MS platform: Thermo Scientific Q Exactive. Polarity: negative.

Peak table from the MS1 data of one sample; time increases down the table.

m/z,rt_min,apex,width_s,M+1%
158.939,9.20,1.1e5,32,-
448.102,9.20,9.9e4,15,-
159.092,9.20,6.7e4,15,-
164.108,9.20,6.7e4,13,-
248.973,9.20,6.4e4,90,-
277.015,9.20,5.2e4,11,-
147.066,9.20,4.5e4,10,-
368.161,9.22,4.5e5,10,23
390.143,9.22,3.4e5,14,24
164.096,9.22,1.7e5,14,-
115.920,9.22,1.6e5,11,-
318.999,9.22,1.4e5,15,-
164.040,9.22,1.0e5,10,-
146.988,9.22,9.9e4,15,-
221.154,9.22,9.4e4,20,-
320.997,9.22,8.9e4,17,-
164.110,9.22,8.7e4,6,-
168.041,9.22,8.0e4,101,-
126.056,9.22,6.6e4,13,-
327.086,9.22,6.2e4,11,-
327.181,9.22,5.1e4,8,-
160.935,9.22,4.7e4,17,-
164.044,9.22,4.6e4,15,-
136.016,9.22,4.5e4,19,-
157.006,9.22,4.2e4,30,-
200.174,9.22,4.1e4,27,-
119.050,9.24,3.4e5,17,11
445.091,9.24,2.4e5,11,18
302.106,9.24,2.4e5,15,-
202.989,9.24,1.9e5,10,-
89.051,9.24,1.6e5,10,-
322.061,9.24,1.5e5,28,-
312.908,9.24,1.3e5,15,30
198.954,9.24,7.4e4,18,-
183.102,9.24,6.7e4,22,-
212.835,9.24,6.4e4,20,-
250.145,9.24,6.2e4,25,-
80.917,9.24,5.5e4,11,-
341.037,9.24,5.1e4,17,-
261.059,9.24,4.5e4,13,-
